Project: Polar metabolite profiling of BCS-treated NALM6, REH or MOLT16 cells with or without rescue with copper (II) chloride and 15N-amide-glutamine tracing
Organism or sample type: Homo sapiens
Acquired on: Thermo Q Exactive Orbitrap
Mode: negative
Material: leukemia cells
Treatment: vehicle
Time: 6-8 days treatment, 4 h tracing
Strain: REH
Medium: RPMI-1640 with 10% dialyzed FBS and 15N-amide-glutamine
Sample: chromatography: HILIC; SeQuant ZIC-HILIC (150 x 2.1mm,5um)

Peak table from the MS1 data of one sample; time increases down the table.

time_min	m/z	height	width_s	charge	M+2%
9.68	142.016	3.5e5	12	-	-
9.68	245.063	3.4e5	10	-	-
9.68	178.993	3.0e5	13	-	-
9.68	122.027	2.8e5	12	-	-
9.68	230.068	2.2e5	6	-	-
9.68	95.962	2.0e5	6	-	-
9.68	198.987	2.0e5	15	-	-
9.68	201.053	2.0e5	13	-	-
9.68	756.098	1.9e5	6	-	-
9.68	231.063	1.7e5	4	-	-
9.71	98.025	1.9e6	6	-	-
9.71	109.042	1.8e6	6	-	-
9.71	168.045	1.5e6	9	-	-
9.71	74.025	1.2e6	13	-	-
9.71	86.025	1.2e6	6	-	-
9.71	78.959	1.1e6	12	-	-
9.71	137.037	7.4e5	6	-	-
9.71	110.026	6.7e5	7	-	-
9.71	122.987	5.5e5	15	-	-
9.71	112.006	4.8e5	6	-	-
9.71	162.043	3.6e5	19	-	-
9.71	102.020	3.6e5	15	-	-
9.71	168.014	2.9e5	15	-	-
9.71	116.037	2.9e5	7	-	-
9.71	242.081	2.8e5	6	-	-
9.71	245.972	2.5e5	4	-	-
9.71	118.016	2.4e5	13	-	-
9.71	141.021	2.3e5	33	-	-
9.71	174.014	1.7e5	6	-	-
9.73	396.999	2.7e6	12	-	-
9.73	323.063	2.4e6	22	-	-
9.73	130.016	6.5e5	35	-	-
9.73	353.009	5.2e5	7	1	-
9.73	337.042	5.0e5	19	1	-
9.73	262.019	3.2e5	12	-	-
9.73	219.176	3.0e5	6	-	-
9.73	276.073	3.0e5	7	-	-
9.73	409.009	2.9e5	9	-	-
9.73	183.014	2.5e5	15	-	-
9.73	267.073	2.4e5	4	-	-
9.73	229.036	2.3e5	4	-	-
9.73	251.042	2.3e5	9	-	-
9.73	316.068	2.0e5	7	-	-
9.73	149.035	1.9e5	9	-	-
9.73	321.083	1.7e5	32	-	-
9.76	175.019	2.6e6	10	-	-
9.76	229.987	1.8e6	3	-	-
9.76	174.966	1.4e6	16	-	-
9.76	276.988	1.4e6	3	-	-
9.76	573.032	1.3e6	16	-	-
9.76	260.993	1.0e6	3	-	-
9.76	335.044	7.7e5	3	-	-
9.76	350.976	7.3e5	3	-	-
9.76	275.014	6.1e5	4	-	-
9.76	408.060	5.5e5	19	-	-
9.76	589.027	5.2e5	7	1	-
9.76	275.980	4.9e5	12	-	-
9.76	185.970	3.8e5	19	-	-
9.76	160.027	3.5e5	22	-	-
9.76	206.032	3.5e5	31	-	-
9.76	427.942	2.7e5	4	-	-
9.76	91.022	2.7e5	38	-	-
9.76	394.757	2.6e5	6	-	-
9.76	232.047	2.3e5	7	-	-
9.76	218.068	2.3e5	10	-	-
9.76	355.053	2.3e5	13	-	-
9.76	578.032	2.1e5	7	-	-
9.76	166.056	2.0e5	32	-	-
9.76	394.064	1.9e5	4	-	-
9.76	343.092	1.9e5	10	-	-
9.76	551.071	1.9e5	6	-	-
9.76	273.007	1.8e5	6	-	-
9.76	380.051	1.8e5	4	-	-
9.76	366.971	1.7e5	31	-	-
9.76	303.466	1.7e5	3	-	-
9.76	154.064	1.7e5	10	-	-
9.77	350.074	2.9e5	13	-	-
9.78	261.073	1.9e6	13	-	-
9.78	294.084	6.1e5	16	-	-
9.78	398.002	4.6e5	7	-	-
9.78	136.042	4.2e5	33	-	-
9.78	405.068	3.8e5	26	-	-
9.78	134.049	3.7e5	15	-	-
9.78	278.999	3.6e5	13	-	-
9.78	311.015	2.1e5	7	-	-
9.78	136.035	2.0e5	12	-	-
9.78	523.076	1.9e5	20	-	-
9.78	156.032	1.8e5	10	-	-
9.80	130.053	6.4e5	12	-	-
9.80	361.023	5.9e5	13	1	-
9.80	535.028	5.6e5	28	-	-
9.80	139.025	5.0e5	13	-	-
9.80	125.026	2.8e5	13	-	-
9.80	353.054	2.0e5	9	-	-
9.80	862.154	1.8e5	9	-	-
9.80	471.026	1.8e5	17	-	-
9.82	570.998	2.4e6	3	1	-
9.82	262.077	1.8e5	12	-	-
9.83	229.987	1.6e6	3	-	-
9.83	397.964	1.5e6	3	1	-
9.83	276.988	1.2e6	3	-	-
9.83	308.982	1.1e6	3	-	-
9.83	260.993	8.0e5	3	-	-
9.83	394.939	7.0e5	4	-	-
9.83	394.944	6.2e5	4	-	-
9.83	229.959	2.6e5	15	-	-
9.83	395.000	2.5e5	6	-	-
9.83	394.931	2.2e5	6	-	-
9.83	175.051	2.0e5	6	-	-
9.83	410.961	1.7e5	10	-	-
9.85	137.042	1.9e6	12	-	-
9.85	339.960	1.0e6	20	1	14
9.85	327.048	9.9e5	15	-	-
9.85	686.122	9.0e5	10	1	-
9.85	71.014	8.0e5	9	-	-
9.85	118.053	7.8e5	13	-	-
9.85	150.045	3.0e5	12	-	-
9.85	324.066	2.9e5	25	-	-
9.85	181.063	2.9e5	19	-	-
9.85	154.996	2.7e5	12	-	-
9.85	569.013	2.4e5	10	-	-
9.85	116.037	2.2e5	19	-	-
9.85	318.047	2.2e5	4	-	-
9.85	225.053	1.9e5	16	-	-
9.85	235.047	1.7e5	4	-	-
9.88	259.985	2.2e6	3	-	-
9.88	320.063	2.0e6	48	1	-
9.88	259.978	1.1e6	3	-	-
9.88	350.976	1.1e6	3	-	-
9.88	76.970	6.5e5	142	-	-
9.88	114.021	6.2e5	22	-	-
9.88	335.063	5.2e5	19	-	-
9.88	153.992	4.3e5	6	-	-
9.88	175.045	4.1e5	9	-	-
9.88	286.051	3.3e5	10	-	-
9.88	199.992	3.3e5	23	-	-
9.88	108.005	2.9e5	25	-	-
9.88	156.003	2.5e5	12	-	-
9.88	526.041	2.4e5	11	-	-
9.88	88.041	2.4e5	13	-	-
9.88	248.042	2.0e5	10	-	-
9.88	154.049	2.0e5	12	-	-
9.88	363.058	1.9e5	12	-	-
9.88	174.014	1.8e5	7	-	-
9.88	125.768	1.7e5	12	-	-
9.90	124.000	2.1e6	19	-	-
9.90	78.959	8.0e5	9	-	-
9.90	197.058	4.3e5	16	-	-
9.90	374.085	4.3e5	26	-	-
9.90	154.998	3.6e5	6	-	-
9.90	179.047	3.5e5	15	-	-
9.90	677.069	2.5e5	9	-	-
9.90	98.967	2.4e5	36	-	-
9.90	151.995	2.3e5	22	-	-
9.90	678.074	2.3e5	12	-	-
9.90	219.176	2.2e5	7	-	-
9.90	152.037	2.1e5	9	-	-
9.90	270.074	1.8e5	7	-	-
9.90	116.985	1.7e5	25	-	-
9.90	185.113	1.7e5	20	-	-
9.92	364.991	2.6e6	3	1	9
9.92	566.980	2.5e6	3	1	7
9.92	426.938	2.4e6	3	-	-
9.92	199.984	2.0e6	31	-	-
9.92	276.988	1.5e6	3	-	-
9.92	335.044	1.4e6	3	-	-
9.92	122.993	1.4e6	6	-	-
9.92	110.993	1.2e6	7	-	-
9.92	525.038	1.1e6	12	-	-
9.92	135.058	1.1e6	10	-	-
9.92	181.993	9.1e5	6	-	-
9.92	273.977	7.0e5	7	-	-
9.92	373.039	7.0e5	3	-	-
9.92	275.980	6.7e5	6	-	-
9.92	275.014	6.6e5	3	-	-
9.92	362.994	5.6e5	4	-	-
9.92	586.993	5.1e5	4	-	-
9.92	261.063	4.9e5	13	-	-
9.92	197.978	4.4e5	17	-	-
9.92	283.265	3.9e5	42	-	-
9.92	398.957	3.8e5	5	-	-
9.92	426.071	3.3e5	4	-	-
9.92	380.051	3.2e5	4	-	-
9.92	394.761	3.0e5	4	-	-
9.92	558.066	3.0e5	9	-	-
9.92	380.065	3.0e5	4	-	-
9.92	428.933	2.9e5	6	-	-
9.92	334.047	2.7e5	4	-	-
9.92	365.975	2.6e5	7	-	-
9.92	205.530	2.5e5	7	-	-
9.92	172.959	2.4e5	22	-	-
9.92	697.053	2.3e5	13	1	-
9.92	334.127	2.3e5	12	-	-
9.92	256.237	2.1e5	3	-	-
9.92	369.021	2.1e5	9	-	-
9.92	362.054	2.0e5	13	-	-
9.92	433.084	1.9e5	21	-	-
9.92	252.526	1.8e5	6	-	-
9.92	371.020	1.7e5	15	-	-
9.94	503.095	4.7e5	14	-	-
